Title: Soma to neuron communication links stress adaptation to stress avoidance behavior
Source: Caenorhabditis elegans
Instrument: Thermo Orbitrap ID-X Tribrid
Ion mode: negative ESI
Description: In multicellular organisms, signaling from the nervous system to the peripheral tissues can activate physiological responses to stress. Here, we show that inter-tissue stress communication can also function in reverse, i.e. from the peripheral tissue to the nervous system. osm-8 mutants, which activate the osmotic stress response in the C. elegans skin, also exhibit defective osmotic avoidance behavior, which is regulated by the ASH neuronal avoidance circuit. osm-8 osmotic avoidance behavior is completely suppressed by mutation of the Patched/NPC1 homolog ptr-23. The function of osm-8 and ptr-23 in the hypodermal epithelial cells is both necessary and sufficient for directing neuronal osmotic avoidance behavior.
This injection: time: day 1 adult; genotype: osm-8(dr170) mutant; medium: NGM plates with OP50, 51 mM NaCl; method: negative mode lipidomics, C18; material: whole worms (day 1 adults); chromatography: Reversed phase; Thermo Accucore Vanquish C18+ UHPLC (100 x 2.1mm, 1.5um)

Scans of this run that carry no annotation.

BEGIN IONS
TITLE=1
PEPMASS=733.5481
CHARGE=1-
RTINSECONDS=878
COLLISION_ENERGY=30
284.2583 21
283.2549 73
282.2523 100
281.2494 78
271.2562 29
270.2512 43
269.2499 37
216.9352 12
140.0128 16
END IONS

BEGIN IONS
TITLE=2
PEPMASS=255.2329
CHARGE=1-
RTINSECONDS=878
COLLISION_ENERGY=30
255.2327 100
87.0088 1
END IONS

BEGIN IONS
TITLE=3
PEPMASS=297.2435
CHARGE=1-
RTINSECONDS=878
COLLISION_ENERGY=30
297.2433 100
215.0939 4
END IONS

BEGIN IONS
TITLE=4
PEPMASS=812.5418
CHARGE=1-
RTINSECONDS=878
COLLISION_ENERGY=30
730.5411 19
466.2935 5
448.2876 3
282.2526 6
281.2487 100
269.2487 33
196.0395 2
140.0126 4
END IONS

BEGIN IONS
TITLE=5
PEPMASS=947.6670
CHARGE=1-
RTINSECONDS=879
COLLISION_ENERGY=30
791.6306 35
743.5458 11
742.5468 13
720.5593 12
574.5920 10
241.9515 12
168.0437 20
141.0168 100
END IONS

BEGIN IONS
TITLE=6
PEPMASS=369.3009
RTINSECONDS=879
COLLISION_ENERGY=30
369.3052 100
200.2024 17
102.9276 17
99.0089 33
59.0139 28
END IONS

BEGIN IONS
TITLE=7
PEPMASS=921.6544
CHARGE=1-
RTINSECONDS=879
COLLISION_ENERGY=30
921.6552 100
544.7430 3
203.0760 3
100.9334 3
END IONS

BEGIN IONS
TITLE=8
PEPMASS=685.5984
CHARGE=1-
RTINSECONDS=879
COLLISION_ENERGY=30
598.1100 100
555.3369 85
END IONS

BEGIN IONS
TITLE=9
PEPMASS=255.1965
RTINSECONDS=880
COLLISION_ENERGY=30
255.1972 100
123.0807 8
END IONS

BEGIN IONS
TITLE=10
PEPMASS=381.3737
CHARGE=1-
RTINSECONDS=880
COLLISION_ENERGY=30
381.3787 100
327.9126 3
298.2739 3
286.0600 3
73.0386 3
63.9367 3
59.9615 3
END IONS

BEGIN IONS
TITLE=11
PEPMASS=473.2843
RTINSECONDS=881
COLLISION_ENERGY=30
473.2820 100
226.6248 6
106.7645 5
104.6459 5
86.7868 7
75.4500 5
72.5214 5
59.0138 28
52.5876 6
END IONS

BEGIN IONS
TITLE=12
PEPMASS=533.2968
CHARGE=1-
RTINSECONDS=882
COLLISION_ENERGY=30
431.2809 34
295.9194 33
70.9800 35
59.0139 100
END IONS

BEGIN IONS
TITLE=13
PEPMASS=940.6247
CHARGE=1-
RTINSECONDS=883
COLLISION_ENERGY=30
784.5890 4
281.2479 5
243.0878 2
141.0169 100
118.0633 2
END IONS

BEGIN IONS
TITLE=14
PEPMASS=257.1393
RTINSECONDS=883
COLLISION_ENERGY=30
257.1411 100
197.0818 20
153.0919 36
87.0086 38
END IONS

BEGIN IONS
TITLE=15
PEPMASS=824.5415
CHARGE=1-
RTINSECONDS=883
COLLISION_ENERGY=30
743.5404 6
742.5384 30
319.3795 4
305.2489 7
296.2661 4
295.2636 44
268.2373 5
267.2659 8
267.2327 100
END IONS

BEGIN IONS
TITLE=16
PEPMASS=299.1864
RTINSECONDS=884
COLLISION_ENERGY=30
299.1892 100
241.9291 23
232.8617 21
213.9606 23
167.0944 24
113.0611 22
87.0087 31
68.0549 21
59.0140 78
END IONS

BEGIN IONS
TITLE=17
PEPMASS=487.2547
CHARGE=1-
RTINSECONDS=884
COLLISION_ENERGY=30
124.1322 25
114.1236 22
82.0579 24
59.0139 100
END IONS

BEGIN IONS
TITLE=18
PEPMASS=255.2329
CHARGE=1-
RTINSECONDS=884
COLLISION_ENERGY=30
255.2326 100
87.0087 1
END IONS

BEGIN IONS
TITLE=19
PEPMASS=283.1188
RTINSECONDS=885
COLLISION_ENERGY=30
83.0501 100
END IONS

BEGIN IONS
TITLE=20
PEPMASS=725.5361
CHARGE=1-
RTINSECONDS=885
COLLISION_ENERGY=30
691.8175 36
392.6745 32
315.4347 33
277.2191 100
113.7469 28
102.6077 34
94.4192 32
87.6113 30
END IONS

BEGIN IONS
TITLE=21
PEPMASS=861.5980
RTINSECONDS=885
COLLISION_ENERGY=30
787.5971 38
786.5928 21
785.5840 4
522.3456 7
521.3448 5
298.2730 8
297.2703 31
296.2681 51
295.2642 45
288.3511 3
284.2582 10
283.2549 48
282.2520 100
281.2856 6
281.2486 82
245.2367 3
168.0433 4
END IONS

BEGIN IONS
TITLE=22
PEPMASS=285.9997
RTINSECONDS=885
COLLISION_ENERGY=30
145.0123 26
97.9780 27
90.1047 25
80.9828 21
69.9217 25
59.0138 100
END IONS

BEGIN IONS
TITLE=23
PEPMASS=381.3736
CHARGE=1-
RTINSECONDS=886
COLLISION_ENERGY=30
381.3766 100
152.2582 1
87.5614 2
59.0135 2
END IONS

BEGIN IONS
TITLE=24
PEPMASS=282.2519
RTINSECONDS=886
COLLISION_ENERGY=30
282.2520 100
228.1736 6
65.9420 6
END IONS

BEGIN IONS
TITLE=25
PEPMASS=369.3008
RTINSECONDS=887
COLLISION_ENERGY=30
369.3042 100
277.1287 22
178.8598 18
82.0609 19
59.0137 39
END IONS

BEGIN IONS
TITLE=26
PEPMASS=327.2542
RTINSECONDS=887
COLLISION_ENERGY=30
327.2568 100
309.2423 16
192.0507 18
164.1158 16
113.0601 18
59.0141 46
END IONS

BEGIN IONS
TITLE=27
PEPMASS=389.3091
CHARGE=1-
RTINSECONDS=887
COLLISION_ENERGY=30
369.2800 4
269.0121 3
87.0087 7
59.0139 100
END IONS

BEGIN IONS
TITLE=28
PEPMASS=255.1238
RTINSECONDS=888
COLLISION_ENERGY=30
255.1238 100
87.0086 42
END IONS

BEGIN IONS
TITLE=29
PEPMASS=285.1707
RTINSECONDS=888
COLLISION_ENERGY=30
285.1718 51
59.0139 100
END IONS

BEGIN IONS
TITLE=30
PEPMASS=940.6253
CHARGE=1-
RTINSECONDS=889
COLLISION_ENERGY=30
784.5878 4
295.2660 2
281.2496 6
141.0169 100
END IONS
